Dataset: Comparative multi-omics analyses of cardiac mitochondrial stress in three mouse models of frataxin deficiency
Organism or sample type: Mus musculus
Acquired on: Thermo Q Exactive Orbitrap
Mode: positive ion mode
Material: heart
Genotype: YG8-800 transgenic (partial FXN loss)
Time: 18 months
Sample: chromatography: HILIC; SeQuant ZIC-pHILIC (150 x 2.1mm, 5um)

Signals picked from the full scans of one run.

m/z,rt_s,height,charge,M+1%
166.097,549,8.1e4,-,-
188.139,549,6.0e4,-,-
96.068,549,5.5e4,-,-
203.102,549,5.5e4,-,-
382.057,549,4.4e4,-,-
362.036,549,3.7e4,-,-
318.072,549,3.7e4,-,-
381.180,549,3.6e4,-,-
186.944,549,3.3e4,-,-
163.075,549,3.3e4,-,-
231.028,549,2.6e4,-,-
299.033,549,2.5e4,-,-
107.089,550,2.6e5,1,12
171.090,550,2.3e5,1,6
170.086,550,1.1e5,-,-
170.100,550,1.1e5,-,-
211.996,550,5.9e4,-,-
170.083,550,5.6e4,-,-
254.048,550,2.9e4,-,-
88.076,552,2.5e5,1,5
134.117,552,9.9e4,-,-
122.071,553,1.4e5,-,-
143.081,553,9.1e4,-,-
140.082,553,8.0e4,-,-
270.148,553,4.9e4,-,-
117.102,553,4.4e4,-,-
444.092,554,1.1e5,1,16
417.150,554,5.6e4,-,-
466.074,554,3.3e4,-,-
293.135,554,2.5e4,-,-
219.071,555,8.4e4,-,-
157.061,555,7.9e4,-,-
113.071,555,7.1e4,-,-
178.107,555,6.8e4,-,-
168.076,555,6.6e4,-,-
147.076,555,6.0e4,-,-
96.064,555,3.2e4,-,-
439.131,555,2.5e4,-,-
197.089,557,4.0e5,1,7
204.098,557,2.0e5,-,-
154.086,557,9.6e4,-,-
157.133,557,4.8e4,-,-
201.052,557,4.2e4,-,-
141.066,557,3.9e4,-,-
131.118,557,3.3e4,-,-
184.063,557,2.7e4,-,-
195.087,557,2.6e4,-,-
142.097,557,2.6e4,-,-
304.050,557,2.5e4,-,-
223.034,557,2.5e4,-,-
213.063,558,3.1e4,-,-
263.023,558,2.6e4,-,-
250.050,559,1.3e5,-,-
203.139,559,1.2e5,-,-
277.089,559,6.2e4,-,-
282.068,559,3.9e4,-,-
112.075,559,3.8e4,-,-
120.055,559,3.7e4,-,-
203.015,561,3.1e5,1,5
218.113,561,6.6e4,-,-
240.096,561,6.0e4,-,-
260.973,561,3.9e4,-,-
287.992,561,3.7e4,-,-
238.991,561,3.6e4,-,-
287.058,561,2.6e4,-,-
225.120,561,2.6e4,-,-
205.068,562,3.9e5,1,6
307.099,562,3.5e4,-,-
224.997,562,2.6e4,-,-
378.132,562,2.5e4,-,-
194.102,563,7.7e4,-,-
89.071,563,3.6e4,-,-
88.112,563,2.7e4,-,-
265.076,563,2.5e4,-,-
167.081,565,3.2e4,-,-
169.097,565,2.9e4,-,-
284.134,565,2.6e4,-,-
174.112,566,5.9e4,-,-
170.048,566,3.3e4,-,-
282.083,566,2.5e4,-,-
117.066,567,4.0e5,1,5
127.050,567,3.4e5,1,6
385.128,569,1.9e5,1,16
177.087,569,6.5e4,-,-
207.097,569,4.8e4,-,-
191.102,569,3.9e4,-,-
407.110,569,2.7e4,-,-
263.160,570,2.2e5,1,9
144.982,570,1.5e5,-,-
245.074,570,7.5e4,-,-
146.980,570,6.4e4,-,-
92.070,570,4.6e4,-,-
405.199,570,4.1e4,-,-
148.993,570,3.2e4,-,-
126.022,570,3.2e4,-,-
231.133,570,2.8e4,-,-
233.078,570,2.5e4,-,-
183.043,571,2.3e5,-,-
90.091,571,2.1e5,1,5
103.086,571,1.1e5,-,-
